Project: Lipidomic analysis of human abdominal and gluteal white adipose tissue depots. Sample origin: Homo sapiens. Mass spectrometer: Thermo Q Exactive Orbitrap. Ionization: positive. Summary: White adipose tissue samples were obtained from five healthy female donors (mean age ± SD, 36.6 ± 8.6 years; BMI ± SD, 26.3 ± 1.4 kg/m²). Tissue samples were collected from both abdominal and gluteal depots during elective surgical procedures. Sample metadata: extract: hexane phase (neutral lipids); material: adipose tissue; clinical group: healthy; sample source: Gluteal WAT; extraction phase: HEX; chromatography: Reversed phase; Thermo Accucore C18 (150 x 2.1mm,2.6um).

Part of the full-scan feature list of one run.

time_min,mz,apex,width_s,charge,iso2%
23.11,993.731,5.9e5,11,1,-
23.11,890.781,4.0e5,593,1,-
23.16,915.717,4.3e5,13,-,-
23.16,924.855,3.8e5,16,1,-
23.16,584.474,2.1e5,580,-,-
23.16,308.280,1.9e5,50,-,-
23.16,420.320,1.7e5,42,-,-
23.20,874.824,8.6e5,18,1,-
23.20,939.780,7.3e5,21,1,-
23.20,991.791,5.2e5,18,1,-
23.20,813.733,5.0e5,16,-,-
23.20,796.739,4.8e5,317,-,-
23.20,362.226,3.4e5,134,-,-
23.20,686.204,2.7e5,61,-,-
23.24,564.544,1.3e6,26,-,-
23.24,452.323,9.2e5,643,-,-
23.24,949.820,7.1e5,18,1,-
23.24,591.572,6.5e5,18,1,-
23.24,980.864,6.1e5,11,1,-
23.24,565.520,4.5e5,13,-,-
23.24,464.359,3.7e5,251,-,-
23.24,844.740,3.3e5,298,-,-
23.24,619.567,2.7e5,24,-,-
23.24,1100.977,1.9e5,21,-,-
23.29,979.810,1.3e6,16,1,24
23.29,488.395,5.2e5,604,-,-
23.29,1031.824,5.0e5,16,-,-
23.29,887.747,4.3e5,16,1,-
23.29,517.430,3.6e5,638,-,-
23.29,393.291,2.8e5,64,-,-
23.29,826.778,2.3e5,18,-,-
23.29,268.199,1.5e5,32,-,-
23.33,593.551,5.0e5,29,1,-
23.33,823.796,2.8e5,13,-,-
23.33,692.835,1.9e5,18,-,-
23.33,963.894,1.7e5,13,-,-
23.33,1021.793,1.6e5,16,-,-
23.33,962.822,1.4e5,11,-,-
23.38,869.757,1.3e6,13,1,-
23.38,1010.912,9.4e5,24,1,41
23.38,965.777,6.9e5,18,1,-
23.38,591.536,4.6e5,48,-,-
23.38,818.724,4.5e5,325,1,-
23.38,592.540,3.6e5,34,-,-
23.38,301.141,3.3e5,40,-,-
23.38,300.290,3.1e5,583,-,-
23.38,998.910,2.1e5,13,-,-
23.38,917.796,2.1e5,26,-,-
23.38,808.740,1.7e5,304,-,-
23.38,523.473,1.4e5,66,-,-
23.42,914.855,1.4e6,18,1,-
23.42,544.458,4.4e5,577,-,-
23.42,565.552,3.2e5,34,-,-
23.42,403.233,2.9e5,575,-,-
23.42,342.373,1.9e5,583,-,-
23.42,256.962,1.8e5,13,-,-
23.42,384.208,1.7e5,34,-,-
23.42,681.484,1.7e5,583,-,-
23.46,855.777,3.6e5,10,-,-
23.46,945.824,2.6e5,10,1,-
23.46,827.710,2.3e5,24,-,-
23.46,515.892,2.1e5,18,-,-
23.46,273.185,1.9e5,26,-,-
23.46,772.543,1.4e5,26,-,-
23.51,793.763,6.0e5,10,1,-
23.51,836.771,4.4e5,127,-,-
23.51,966.886,3.4e5,34,-,-
23.51,937.893,3.4e5,34,-,-
23.51,797.743,3.1e5,58,-,-
23.51,702.864,2.2e5,26,-,-
23.51,576.507,1.8e5,32,-,-
23.55,876.838,1.2e6,40,1,-
23.55,631.567,6.9e5,16,1,-
23.55,1104.003,3.0e5,34,-,-
23.55,889.805,2.2e5,21,-,-
23.55,293.196,2.0e5,583,-,-
23.55,571.462,1.7e5,34,-,-
23.55,773.276,1.3e5,16,-,-
23.59,932.740,1.2e6,13,1,-
23.59,932.713,6.9e5,13,1,-
23.59,1141.789,4.9e5,16,1,-
23.59,931.948,2.7e5,16,-,-
23.59,1064.769,2.6e5,29,-,-
23.59,998.783,2.2e5,29,-,-
23.59,767.659,1.8e5,21,-,-
23.59,760.222,1.7e5,29,-,-
23.59,263.237,1.4e5,551,-,-
23.64,633.583,1.4e6,21,1,-
23.64,603.535,1.3e6,18,1,-
23.64,847.760,1.1e6,328,-,-
23.64,1073.790,8.2e5,16,1,-
23.64,1155.028,7.7e5,42,-,-
23.64,995.782,7.6e5,21,-,-
23.64,1022.792,7.3e5,18,1,28
23.64,1004.917,5.9e5,21,1,-
23.64,1181.045,3.9e5,34,1,-
23.64,1036.924,2.5e5,32,-,-
23.64,870.831,2.5e5,11,-,-
23.64,766.693,2.4e5,349,1,-
23.64,768.707,2.4e5,34,-,-
23.64,1063.768,2.4e5,18,-,-
23.64,837.774,2.0e5,306,-,-
23.64,343.132,1.9e5,34,-,-
23.64,285.243,1.7e5,564,-,-
23.64,549.508,1.4e5,21,-,-
23.64,509.388,1.3e5,27,-,-
23.68,395.364,9.6e5,654,-,-
23.68,339.290,6.7e5,750,-,-
23.68,824.807,6.5e5,13,1,-
23.68,988.919,4.3e5,37,1,-
23.68,1133.967,2.8e5,40,-,-
23.68,862.750,2.7e5,569,-,-
23.68,967.890,1.8e5,24,-,-
23.68,641.467,1.5e5,26,-,-
23.73,893.796,1.1e6,16,1,-
23.73,942.884,1.0e6,21,1,-
23.73,1129.013,8.4e5,29,1,-
23.73,977.851,7.6e5,11,1,-
23.73,921.826,4.2e5,11,-,-
23.73,1159.981,2.3e5,40,1,-
23.73,968.898,2.2e5,21,-,-
23.73,601.521,1.8e5,46,-,-
23.73,644.496,1.3e5,13,-,-
23.77,998.911,8.1e5,19,1,-
23.77,1156.030,5.8e5,40,-,-
23.77,1102.996,3.7e5,40,-,-
23.77,319.284,1.2e5,21,-,-
23.82,996.780,7.8e5,34,1,-
23.82,429.373,3.3e5,131,-,-
23.82,460.364,1.5e5,29,-,-
23.82,340.293,1.3e5,42,-,-
23.86,969.763,1.2e6,13,1,41
23.86,1047.780,1.2e6,16,1,29
23.86,978.907,8.1e5,19,1,23
23.86,1115.769,6.5e5,16,1,-
23.86,1105.737,4.3e5,13,1,-
23.86,1132.759,3.3e5,24,-,-
23.86,835.760,2.0e5,191,-,-
23.86,918.809,1.7e5,32,-,-
23.90,394.353,4.4e5,633,-,-
23.90,1037.753,3.9e5,16,1,-
23.90,911.899,2.3e5,13,-,-
23.90,453.326,2.3e5,577,-,-
23.90,401.217,2.0e5,50,-,-
23.90,565.568,2.0e5,19,-,-
23.90,597.442,2.0e5,24,-,-
23.90,439.383,1.8e5,548,-,-
23.95,526.432,5.1e5,627,-,-
23.95,585.529,1.7e5,532,-,-
23.95,364.342,1.5e5,13,-,-
23.95,582.510,1.2e5,32,-,-
23.99,867.779,1.0e6,13,1,-
23.99,941.870,3.0e5,11,-,-
24.04,483.409,1.9e5,564,-,-
24.04,312.326,1.7e5,572,-,-
24.04,838.783,1.2e5,29,-,-
24.04,772.542,1.2e5,24,-,-
24.08,591.572,1.0e6,24,1,-
24.08,824.808,5.5e5,14,-,-
24.08,967.809,4.2e5,13,1,-
24.08,873.828,3.5e5,11,1,-
24.08,586.542,1.6e5,540,-,-
24.08,328.358,1.2e5,22,-,-
24.13,953.777,9.1e5,11,1,-
24.13,880.905,8.2e5,11,1,-
24.13,923.803,5.6e5,21,1,-
24.13,834.756,3.5e5,293,-,-
24.13,1021.764,2.5e5,11,-,-
24.13,881.953,2.4e5,11,-,-
24.13,1143.026,1.7e5,24,-,-
24.13,308.280,1.4e5,514,-,-
24.13,740.639,1.3e5,24,-,-
24.17,579.536,1.4e6,16,1,-
24.17,516.427,1.0e6,606,-,-
24.17,977.851,6.6e5,19,1,-
24.17,1007.841,6.4e5,13,-,-
24.17,482.406,5.9e5,638,-,-
24.17,1017.882,4.1e5,22,1,-
24.17,943.747,3.1e5,11,-,-
24.17,904.755,2.7e5,222,-,-
24.17,1040.997,2.7e5,14,-,-
24.17,365.106,1.6e5,173,-,-
24.17,1036.925,1.6e5,13,-,-
24.17,553.414,1.4e5,35,-,-
24.17,637.560,1.3e5,51,-,-
24.22,836.808,7.9e5,16,1,-
24.22,841.763,2.9e5,14,1,-
24.22,658.511,2.0e5,562,-,-
24.22,1067.012,1.4e5,13,-,-
24.22,709.825,1.4e5,19,-,-
24.26,847.812,5.6e5,14,-,-
24.26,915.779,3.9e5,16,-,-
24.26,916.796,2.2e5,78,-,-
24.31,942.885,9.8e5,16,1,-
24.31,565.555,6.0e5,14,1,-
24.31,968.902,3.7e5,14,1,-
24.31,947.840,2.9e5,19,-,-
24.31,948.844,2.8e5,11,-,-
24.31,993.813,1.4e5,14,-,-
24.31,772.273,1.2e5,41,-,-
24.35,941.794,7.3e5,14,1,-
24.35,1183.059,4.0e5,27,1,-
24.35,1188.015,1.7e5,14,-,-
24.35,597.440,1.3e5,32,-,-
24.40,897.788,1.2e6,14,-,-
24.40,1131.025,4.0e5,43,1,-
24.40,702.864,2.5e5,171,-,-
24.40,1135.980,2.0e5,41,1,-
24.40,923.746,1.6e5,163,-,-
24.40,493.123,1.3e5,130,-,-
24.45,855.741,6.8e5,357,1,-
24.45,610.542,5.8e5,612,-,-
24.45,878.855,4.4e5,16,1,-
24.45,680.481,3.6e5,572,-,-
24.45,770.851,1.7e5,168,-,-
24.45,898.736,1.5e5,368,-,-
24.45,439.151,1.4e5,179,-,-
24.45,702.537,1.1e5,22,-,-
24.49,960.815,5.1e5,13,-,-
24.49,829.726,1.7e5,442,-,-
24.49,863.754,1.5e5,506,-,-
24.49,460.363,1.0e5,14,-,-
24.54,1157.042,7.0e5,35,1,-
24.54,1033.838,6.7e5,16,1,-
24.54,1161.998,3.3e5,41,1,-
24.54,904.870,3.2e5,13,1,-
24.54,661.613,2.8e5,14,-,-
24.54,309.228,2.3e5,585,-,-
24.54,1032.953,2.1e5,11,-,-
24.54,343.132,1.9e5,248,-,-
24.54,1023.810,1.9e5,11,-,-
24.54,612.183,1.1e5,32,-,-
24.58,1007.833,7.3e5,27,1,33
24.58,1005.883,3.9e5,19,1,-
24.58,859.752,2.0e5,11,-,-
24.63,949.856,9.0e5,19,1,-
24.63,970.916,7.9e5,19,1,-
24.63,357.147,4.4e5,227,-,-
24.63,921.826,4.0e5,46,1,-
24.63,975.870,2.7e5,16,-,-
24.63,651.867,1.5e5,168,-,-
24.67,890.818,3.9e5,224,1,-
24.72,772.545,1.1e5,46,-,-
24.76,934.959,5.6e5,13,1,-
24.76,878.856,3.8e5,16,-,-
24.76,864.802,2.7e5,213,-,-
24.76,385.179,1.5e5,285,-,-
24.76,253.180,1.1e5,24,-,-
24.76,513.420,9.8e4,32,-,-
24.80,1008.828,3.7e5,13,-,-
24.80,605.552,2.5e5,13,-,-
24.80,633.582,2.1e5,11,-,-
24.80,997.797,1.8e5,11,-,-
24.80,1006.939,1.7e5,11,-,-
24.80,527.435,1.6e5,572,-,-
24.80,268.212,1.5e5,535,-,-
24.85,319.285,9.9e4,19,-,-
24.89,890.855,9.7e5,16,1,-
24.89,436.343,5.2e5,205,-,-
24.89,854.730,5.2e5,453,-,-
24.89,895.810,5.0e5,16,1,-
24.89,371.163,3.4e5,230,-,-
24.89,431.918,1.3e5,130,-,-
24.89,651.336,1.0e5,117,-,-
24.94,301.901,1.2e5,476,-,-
24.98,383.205,1.4e6,184,-,-
24.98,995.841,3.3e5,13,1,-
24.98,946.875,3.3e5,22,1,-
24.98,903.746,2.2e5,388,-,-
24.98,1003.947,1.8e5,14,-,-
24.98,1185.077,1.6e5,24,-,-
24.98,442.370,1.2e5,463,-,-
25.03,1019.899,8.4e5,16,1,27
25.03,1005.884,3.6e5,16,-,-
25.03,1069.028,2.5e5,14,1,-
25.03,1040.960,1.5e5,16,1,-
25.07,425.135,1.9e5,229,-,-
25.07,400.828,1.1e5,22,-,-
25.07,479.262,9.5e4,54,-,-
25.12,384.208,2.9e5,179,-,-
25.12,452.234,1.1e5,46,-,-
25.17,929.795,1.3e6,16,1,27
25.17,970.917,4.9e5,14,1,-
25.17,607.567,3.3e5,14,-,-
25.17,1159.058,2.8e5,25,1,-
25.17,975.871,2.4e5,11,-,-
25.21,922.880,1.1e6,38,1,19
25.21,927.835,3.9e5,41,-,-
25.21,969.826,2.1e5,14,-,-
25.21,1043.013,2.0e5,11,1,-
25.21,1164.014,1.4e5,19,-,-
25.26,879.743,1.3e6,450,-,-
25.26,851.712,3.9e5,394,1,-
25.26,437.346,1.6e5,248,-,-
25.26,772.275,1.3e5,455,-,-
25.30,877.728,3.5e5,354,-,-
25.30,895.715,1.7e5,413,-,-
25.35,920.864,4.2e5,16,1,-
25.35,925.815,1.4e5,14,-,-
25.39,1133.044,1.6e5,11,-,-
25.39,404.301,9.4e4,24,-,-
25.39,627.540,8.8e4,27,-,-
25.44,1019.898,1.0e6,16,1,26
25.44,1061.869,2.8e5,11,-,-
25.44,932.902,2.2e5,16,-,-
25.44,1028.957,1.8e5,14,-,-
25.44,1035.863,1.5e5,22,-,-
25.44,553.415,1.1e5,65,-,-
25.48,972.933,1.3e6,16,1,21
25.48,977.888,6.5e5,16,1,-
25.48,897.730,2.5e5,458,-,-
25.48,464.375,1.1e5,19,-,-
25.48,702.537,9.7e4,167,-,-
25.48,424.203,9.4e4,106,-,-
25.53,853.727,8.6e5,453,-,-
25.53,866.855,7.0e5,14,1,-
25.53,905.760,6.6e5,458,-,-
25.53,871.810,4.9e5,14,1,-
25.53,825.696,2.8e5,405,-,-
25.53,1040.957,1.1e5,11,-,-
25.53,475.310,9.4e4,16,-,-
25.53,328.358,8.9e4,16,-,-
25.57,950.860,1.5e5,16,-,-
25.57,626.846,1.3e5,138,-,-
25.57,866.777,1.1e5,27,-,-
25.57,592.542,1.0e5,27,-,-
25.62,983.842,8.5e5,16,1,28
25.62,906.887,1.6e5,11,-,-
25.71,523.473,1.0e5,33,-,-
25.71,454.294,9.3e4,81,-,-
25.75,923.841,1.7e5,11,-,-
25.75,587.548,9.1e4,81,-,-
25.80,1007.899,8.7e5,14,1,21
25.80,918.885,2.6e5,13,1,-
25.80,1043.979,1.7e5,11,-,-
25.80,549.414,1.6e5,522,-,-
25.84,951.873,1.1e6,19,1,25
25.93,665.461,8.8e4,19,-,-
25.93,363.172,8.7e4,19,-,-
25.98,950.912,2.3e5,41,1,-
25.98,799.680,1.1e5,285,-,-
25.98,324.217,8.9e4,27,-,-
26.02,941.853,1.1e6,22,1,24
26.02,981.883,6.7e5,16,1,31
26.02,828.714,1.9e5,357,-,-
26.02,826.699,1.5e5,391,-,-
26.02,957.827,1.3e5,11,-,-
26.02,889.771,1.0e5,25,-,-
26.07,920.902,1.3e6,16,1,19
26.07,925.857,8.3e5,16,1,21
26.07,871.760,1.0e5,27,-,-
26.07,801.695,9.3e4,116,-,-
26.16,1037.889,2.8e5,14,-,-
26.16,569.434,1.1e5,81,-,-
26.16,668.547,8.4e4,19,-,-
26.21,1042.975,3.5e5,16,1,-
26.21,869.699,1.2e5,79,-,-
26.21,337.235,9.5e4,52,-,-
26.21,694.833,8.5e4,30,-,-
26.21,300.217,7.8e4,30,-,-
26.25,536.166,1.9e5,519,-,-
26.30,933.793,7.8e4,22,-,-
26.34,894.886,2.1e5,14,-,-
26.34,899.841,1.5e5,16,-,-
26.34,919.815,1.2e5,451,-,-
26.34,363.930,7.9e4,16,-,-
26.39,896.721,1.0e5,49,-,-
26.39,452.235,9.6e4,52,-,-
26.43,1011.873,2.4e5,14,1,-
26.48,827.711,3.3e5,413,-,-
26.48,889.770,8.9e4,57,-,-
26.48,324.217,7.4e4,24,-,-
26.53,684.804,1.0e5,79,-,-
26.53,838.749,8.6e4,27,-,-
26.53,497.832,8.5e4,11,-,-
26.57,1030.975,2.4e5,13,1,-
26.57,631.810,9.5e4,63,-,-
26.61,974.949,5.5e5,13,1,-
26.61,979.904,3.8e5,13,1,-
26.61,364.342,1.3e5,473,-,-
26.61,627.540,9.5e4,11,-,-
26.61,528.426,8.1e4,30,-,-
26.61,337.216,7.9e4,16,-,-
26.66,686.440,9.7e4,52,-,-
26.66,558.511,7.3e4,19,-,-
26.75,855.831,6.1e5,13,1,-
26.75,964.928,5.5e5,21,1,27
26.75,969.884,2.4e5,21,1,-
26.75,865.806,9.6e4,123,-,-
26.79,948.933,5.1e5,13,1,-
26.79,1004.959,3.9e5,13,1,-
26.79,698.256,3.7e5,567,1,47
26.79,953.888,3.5e5,13,1,-
26.79,625.238,2.5e5,567,-,-
26.79,1151.106,2.2e5,13,1,-
26.79,422.327,2.0e5,333,-,-
26.79,868.850,1.1e5,11,-,-
26.79,333.300,1.1e5,376,-,-
26.79,665.461,9.9e4,261,-,-
26.79,668.547,9.8e4,30,-,-
